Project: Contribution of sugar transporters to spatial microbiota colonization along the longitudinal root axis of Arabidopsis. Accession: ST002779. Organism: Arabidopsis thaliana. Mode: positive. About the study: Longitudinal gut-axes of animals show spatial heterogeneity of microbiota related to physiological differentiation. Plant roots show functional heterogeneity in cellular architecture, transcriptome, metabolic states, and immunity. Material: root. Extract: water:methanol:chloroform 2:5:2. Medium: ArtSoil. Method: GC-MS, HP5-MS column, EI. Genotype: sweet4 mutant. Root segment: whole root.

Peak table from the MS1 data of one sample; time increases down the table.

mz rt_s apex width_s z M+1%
125.1 1023 6.5e3 2 - -
107.0 1023 6.4e3 2 - -
115.0 1023 6.0e3 2 - -
68.0 1023 5.7e3 2 - -
123.1 1023 4.9e3 2 - -
87.0 1023 4.5e3 3 - -
86.0 1023 4.2e3 2 - -
110.0 1023 3.6e3 2 - -
312.2 1023 3.1e3 2 - -
163.0 1023 2.8e3 2 - -
111.1 1023 1.8e4 2 - -
241.1 1023 1.4e4 2 - -
70.1 1023 1.1e4 2 - -
327.2 1023 1.1e4 1 1 27
311.2 1023 7.3e3 2 - -
121.1 1023 6.7e3 2 - -
101.0 1023 6.6e3 2 - -
355.3 1023 6.5e3 2 - -
223.2 1023 6.1e3 2 - -
283.2 1023 5.3e3 2 1 32
269.1 1023 5.3e3 2 - -
82.1 1023 5.2e3 2 - -
339.2 1023 4.6e3 2 - -
273.1 1023 3.9e3 2 - -
210.1 1023 3.9e3 2 - -
139.1 1023 3.3e3 2 - -
168.1 1023 3.3e3 2 - -
140.1 1023 3.1e3 2 - -
233.1 1023 2.7e3 2 - -
291.1 1025 1.7e4 2 - -
292.1 1025 6.2e3 2 - -
200.1 1025 4.1e3 3 - -
293.1 1025 3.3e3 2 1 28
190.1 1025 4.0e3 4 - -
209.0 1025 3.1e3 5 - -
204.1 1025 1.7e4 4 - -
245.1 1025 7.0e3 3 - -
226.1 1025 3.8e3 3 - -
217.1 1026 2.4e4 5 - -
398.1 1026 2.3e4 2 1 29
369.1 1026 2.0e4 2 - -
271.1 1026 1.8e4 2 1 30
270.1 1026 1.6e4 2 - -
394.1 1026 1.0e4 2 - -
370.1 1026 1.0e4 2 1 41
181.0 1026 8.4e3 2 - -
433.2 1026 7.9e3 2 - -
497.2 1026 7.8e3 2 1 42
169.0 1026 7.5e3 3 - -
432.2 1026 6.8e3 2 - -
205.1 1026 5.9e3 4 - -
113.0 1026 5.2e3 3 - -
395.1 1026 4.6e3 2 - -
221.1 1026 4.3e3 4 - -
381.1 1026 4.3e3 2 1 33
280.0 1026 3.5e3 2 - -
332.1 1026 3.3e3 2 - -
307.1 1026 3.0e3 2 - -
396.1 1026 2.8e3 3 - -
422.1 1026 2.6e4 2 1 35
255.1 1026 2.1e4 2 1 27
587.3 1026 2.0e4 2 1 51
344.1 1026 1.9e4 2 - -
318.1 1026 1.6e4 2 1 35
239.0 1026 1.4e4 2 1 26
345.1 1026 1.3e4 2 - -
305.1 1026 1.2e4 2 - -
230.1 1026 1.2e4 3 - -
407.1 1026 1.1e4 2 1 34
373.1 1026 9.8e3 2 1 32
225.0 1026 9.3e3 2 - -
387.1 1026 9.1e3 2 1 35
285.0 1026 8.5e3 2 1 31
308.0 1026 6.7e3 2 1 30
383.1 1026 6.3e3 2 1 29
389.1 1026 6.0e3 2 1 39
142.0 1026 5.9e3 3 - -
306.1 1026 5.9e3 2 - -
153.0 1026 5.3e3 3 - -
367.1 1026 4.8e3 2 1 40
331.1 1026 4.4e3 4 - -
231.1 1026 4.4e3 4 - -
434.2 1026 3.8e3 2 - -
333.1 1026 3.4e3 3 1 35
151.0 1026 3.2e3 3 - -
469.2 1026 3.7e3 2 - -
253.0 1027 5.7e3 3 - -
195.0 1027 5.3e3 3 - -
197.0 1027 4.6e3 3 - -
100.0 1027 2.3e4 2 - -
218.1 1027 1.7e4 2 - -
115.1 1027 1.7e4 2 - -
244.1 1027 1.6e4 3 - -
210.1 1027 1.5e4 2 - -
155.1 1027 1.4e4 2 - -
259.1 1027 1.4e4 1 1 29
274.1 1027 1.2e4 2 1 32
216.1 1027 1.2e4 2 - -
157.1 1027 1.2e4 2 - -
154.0 1027 9.3e3 2 - -
116.0 1027 8.1e3 2 - -
188.1 1027 8.0e3 2 - -
114.0 1027 7.5e3 2 - -
139.0 1027 6.9e3 2 - -
141.0 1027 6.4e3 2 - -
158.0 1027 6.1e3 2 - -
232.1 1027 5.8e3 2 - -
347.2 1027 5.6e3 2 - -
172.1 1027 5.6e3 2 - -
102.0 1027 5.4e3 2 - -
258.1 1027 5.2e3 2 - -
219.1 1027 5.1e3 6 - -
98.0 1027 4.7e3 2 - -
140.0 1027 4.7e3 2 - -
93.0 1027 4.7e3 2 - -
170.0 1027 4.4e3 3 - -
167.0 1027 4.3e3 2 - -
80.0 1027 4.1e3 2 - -
252.1 1027 3.8e3 2 - -
144.1 1027 3.8e3 2 - -
284.1 1027 3.3e3 2 - -
302.1 1027 3.1e3 3 - -
348.1 1027 2.7e3 1 1 30
297.1 1027 1.6e4 1 1 30
516.3 1027 1.6e4 2 1 40
324.1 1027 1.5e4 1 - -
488.3 1027 1.1e4 2 1 44
426.2 1027 1.0e4 1 1 41
346.1 1027 7.8e3 3 - -
531.3 1027 6.8e3 2 - -
182.0 1027 5.7e3 2 - -
532.3 1027 4.4e3 1 1 44
174.0 1027 4.0e3 2 - -
112.1 1027 3.3e3 2 - -
179.0 1027 2.9e3 3 - -
172.1 1032 1.7e4 2 - -
189.0 1032 9.1e3 2 - -
230.1 1032 6.5e3 2 - -
395.2 1032 6.2e3 2 - -
306.1 1032 4.3e3 2 - -
89.0 1032 3.9e3 2 - -
202.0 1032 3.3e3 3 - -
366.1 1032 3.0e3 2 - -
177.0 1032 2.8e3 2 - -
394.2 1032 1.4e4 2 - -
305.1 1032 9.2e3 2 - -
364.2 1032 8.3e3 2 - -
393.2 1032 7.6e3 2 - -
235.1 1032 7.0e3 2 1 26
365.2 1032 6.6e3 2 - -
173.1 1032 6.4e3 2 - -
221.0 1032 6.2e3 2 - -
277.1 1032 5.2e3 2 - -
262.1 1032 4.6e3 2 - -
231.1 1032 4.2e3 2 - -
245.1 1032 3.6e3 2 - -
201.0 1032 2.7e3 2 - -
319.1 1032 2.7e3 2 - -
396.1 1032 2.9e3 2 1 38
81.0 1032 4.4e3 2 - -
331.1 1033 3.6e3 2 - -
233.0 1033 2.7e3 3 - -
226.0 1034 3.2e3 2 - -
253.1 1036 6.9e3 2 1 26
326.9 1037 5.0e3 2 1 31
369.1 1037 3.6e3 2 - -
207.0 1037 2.1e4 2 1 21
431.1 1037 1.8e4 2 1 27
341.0 1037 1.4e4 2 1 38
295.1 1037 1.2e4 2 1 32
267.0 1037 6.9e3 2 1 23
401.0 1037 6.7e3 2 1 40
415.1 1037 6.3e3 2 1 37
205.0 1037 4.1e3 2 - -
265.0 1037 3.6e3 2 1 29
279.0 1037 2.9e3 2 - -
399.0 1037 2.7e3 2 1 42
503.1 1038 4.5e3 2 1 43
325.0 1038 4.0e3 2 1 35
144.1 1039 7.1e3 2 - -
116.0 1039 5.2e3 2 - -
156.0 1039 5.2e3 2 - -
160.0 1039 3.2e3 2 - -
174.1 1039 5.4e3 2 - -
284.1 1039 3.6e3 2 1 33
205.1 1042 3.8e3 2 - -
361.2 1042 2.3e4 2 1 32
217.1 1042 2.1e4 2 - -
103.0 1042 9.0e3 3 - -
169.0 1042 6.1e3 2 - -
243.1 1042 5.3e3 2 - -
271.1 1042 4.9e3 2 - -
91.0 1042 3.5e3 2 - -
189.0 1042 3.4e3 2 - -
231.0 1042 2.7e3 2 - -
129.0 1043 6.8e3 2 - -
331.1 1043 5.2e3 2 1 34
157.0 1043 2.7e3 2 - -
319.1 1043 2.8e3 2 1 35
369.1 1043 3.3e3 1 1 40
368.1 1043 6.9e3 1 - -
116.0 1043 4.7e3 2 - -
396.2 1043 3.4e3 2 1 38
117.0 1043 1.1e4 2 1 17
393.1 1053 3.8e3 2 1 40
334.1 1053 2.9e3 1 - -
203.0 1053 2.8e3 2 - -
85.1 1054 3.6e3 6 - -
98.0 1055 4.9e3 2 - -
319.1 1057 9.0e3 3 - -
205.1 1057 7.4e3 3 - -
246.0 1057 3.0e3 2 - -
342.2 1057 6.1e3 2 1 33
253.0 1057 3.4e3 3 - -
156.0 1057 3.4e3 3 - -
320.1 1057 2.7e3 3 - -
290.1 1058 2.0e4 3 1 29
221.1 1061 7.2e3 2 1 20
159.1 1061 3.6e3 2 - -
295.0 1061 2.9e3 2 - -
245.1 1063 4.4e3 2 1 27
319.1 1063 3.8e3 2 1 35
113.0 1064 2.8e3 2 - -
355.3 1067 3.4e3 2 1 37
204.1 1068 1.5e4 3 - -
459.2 1070 4.0e3 2 1 42
218.1 1070 8.2e3 3 - -
211.0 1070 2.9e3 2 - -
129.0 1070 1.0e4 3 - -
357.1 1070 9.4e3 2 1 36
160.0 1070 6.1e3 2 - -
157.0 1070 5.8e3 2 - -
314.1 1070 4.7e3 2 - -
471.2 1070 3.9e3 2 1 32
161.0 1070 3.0e3 2 - -
387.1 1070 2.6e4 2 1 35
247.1 1070 9.9e3 2 1 23
331.1 1070 3.7e3 2 - -
203.1 1071 3.2e3 4 - -
160.1 1075 2.0e4 2 - -
131.0 1075 2.0e4 3 - -
129.0 1075 1.8e4 2 - -
133.0 1075 1.4e4 2 - -
157.0 1075 1.2e4 2 - -
204.1 1075 1.1e4 2 - -
103.0 1075 9.6e3 3 - -
218.1 1075 9.1e3 3 - -
331.1 1075 8.5e3 2 - -
130.0 1075 6.3e3 2 - -
116.0 1075 6.2e3 2 - -
189.0 1075 5.0e3 2 - -
89.0 1075 4.7e3 2 - -
219.1 1075 4.0e3 2 - -
105.0 1075 3.9e3 3 - -
143.0 1075 3.7e3 2 - -
274.1 1075 3.2e3 2 - -
158.0 1075 3.1e3 2 - -
229.1 1075 2.9e3 2 - -
232.1 1075 2.8e3 2 - -
315.1 1075 2.8e4 2 1 26
357.1 1075 2.2e4 2 1 33
314.1 1075 1.4e4 2 - -
191.0 1075 1.2e4 2 1 22
161.1 1075 9.3e3 2 - -
101.0 1075 6.8e3 2 - -
211.0 1075 5.8e3 2 - -
186.1 1075 5.5e3 2 - -
231.0 1075 5.2e3 2 - -
283.0 1075 5.2e3 2 1 26
205.0 1075 5.2e3 2 - -
230.1 1075 4.9e3 2 - -
193.0 1075 4.0e3 2 1 23
305.1 1075 3.6e3 2 - -
225.0 1075 3.6e3 2 - -
286.0 1075 3.5e3 2 - -
332.1 1075 3.5e3 2 - -
228.0 1075 3.4e3 2 - -
243.0 1075 3.2e3 2 - -
376.2 1075 3.0e3 2 - -
285.0 1075 2.8e3 2 - -
471.2 1075 1.0e4 2 1 39
203.1 1075 4.2e3 2 - -
407.2 1075 3.9e3 2 1 33
227.0 1075 3.1e3 2 - -
470.1 1079 3.2e3 2 - -
285.2 1081 4.1e3 2 1 27
245.1 1081 5.5e3 2 1 29
417.1 1081 5.4e3 2 1 36
205.1 1081 4.9e3 4 - -
305.1 1081 2.8e3 3 - -
315.1 1083 6.8e3 3 1 32
299.1 1083 1.7e4 2 1 29
387.1 1083 1.4e4 2 1 38
247.1 1083 5.9e3 2 1 18
357.1 1083 4.7e3 2 1 33
157.0 1083 3.2e3 2 - -
204.1 1090 1.8e4 2 - -
219.1 1090 5.9e3 2 1 25
292.1 1091 6.6e3 2 - -
305.1 1091 5.6e3 2 1 34
375.1 1091 4.8e3 2 1 31
233.0 1091 3.0e3 2 - -
143.0 1091 2.7e3 3 - -
239.1 1092 8.9e3 2 1 24
84.0 1094 2.8e3 4 - -
267.0 1094 1.3e4 2 1 24
327.0 1094 8.6e3 2 1 33
296.1 1094 8.1e3 2 - -
265.0 1094 6.6e3 2 1 29
297.0 1094 4.9e3 2 1 26
279.0 1094 4.3e3 2 - -
370.1 1094 4.2e3 2 - -
339.0 1094 3.6e3 2 - -
459.0 1094 3.0e3 2 1 41
431.1 1094 2.5e4 2 1 28
341.0 1094 2.5e4 2 1 32
295.1 1094 2.4e4 2 - -
505.2 1094 1.4e4 2 1 34
415.0 1094 1.2e4 2 1 43
401.0 1094 1.0e4 2 1 39
369.1 1094 9.1e3 2 - -
325.0 1094 7.1e3 2 - -
399.0 1094 4.5e3 2 - -
461.0 1094 4.1e3 2 1 38
475.0 1094 3.6e3 2 1 45
489.1 1094 3.6e3 2 1 45
145.0 1094 3.5e3 2 - -
325.9 1094 2.7e3 2 - -
103.0 1095 1.3e4 3 1 13
206.1 1095 4.1e3 3 - -
87.0 1095 2.9e3 4 - -
191.1 1095 2.7e4 2 1 21
205.1 1095 1.6e4 2 - -
169.0 1095 3.5e3 3 - -
263.1 1095 2.9e3 2 - -
331.1 1095 1.8e4 2 1 35
307.1 1095 1.1e4 2 1 27
319.1 1095 9.6e3 2 1 35
259.1 1095 9.2e3 2 - -
421.2 1095 9.0e3 2 1 44
262.1 1095 7.3e3 2 - -
305.1 1095 6.2e3 3 - -
189.0 1095 4.5e3 3 - -
97.0 1095 3.8e3 3 - -
260.1 1095 2.9e3 2 - -
204.1 1096 1.3e4 4 - -
299.1 1096 8.7e3 3 1 26
387.1 1096 4.1e3 2 - -
145.0 1102 2.7e3 2 - -
117.0 1102 7.0e3 2 - -
132.0 1102 4.8e3 2 - -
369.3 1102 5.5e3 2 1 31
218.1 1102 8.6e3 2 - -
307.1 1105 5.3e3 2 1 30
205.1 1105 4.8e3 3 - -
331.1 1105 4.7e3 2 - -
319.1 1105 4.6e3 2 - -
262.1 1105 4.3e3 2 - -
307.1 1108 4.1e3 2 - -
259.1 1108 3.2e3 2 1 28
182.0 1109 2.8e3 2 - -
169.0 1111 2.8e3 5 - -
197.0 1111 6.7e3 2 1 19
271.0 1111 2.8e3 2 - -
331.1 1111 6.1e3 2 - -
233.1 1111 4.3e3 2 1 27
270.0 1111 3.4e3 2 - -
173.1 1111 2.9e3 2 - -
191.1 1113 1.2e4 3 1 20
432.2 1113 3.4e3 2 - -
299.1 1113 2.8e4 2 1 28
387.1 1113 1.5e4 2 1 37
389.1 1113 8.3e3 2 1 33
343.1 1113 3.5e3 2 - -
433.2 1113 3.4e3 2 1 39
230.0 1113 2.7e3 2 - -
305.1 1114 5.2e3 2 - -
246.1 1114 3.7e3 2 - -
332.1 1114 3.2e3 2 - -
243.1 1114 3.1e3 3 - -
219.1 1114 3.1e3 7 - -
204.1 1114 1.4e4 3 - -
361.1 1114 3.6e3 2 1 39
105.0 1115 4.6e3 2 - -
129.0 1115 6.8e3 5 - -
295.0 1118 3.3e3 2 1 30
221.0 1118 6.0e3 2 - -
204.1 1119 2.5e4 2 1 25
361.2 1119 8.7e3 2 1 38
245.1 1122 2.8e3 2 - -
201.0 1123 2.8e3 2 - -
205.1 1126 8.3e3 2 - -
519.2 1126 3.3e3 2 - -
430.2 1127 1.3e4 2 1 37
360.1 1127 1.2e4 1 1 38
520.3 1127 6.7e3 2 1 46
245.0 1127 4.9e3 2 - -
401.2 1127 3.9e3 2 1 33
157.0 1137 3.0e3 2 - -
275.1 1137 3.3e3 2 1 30
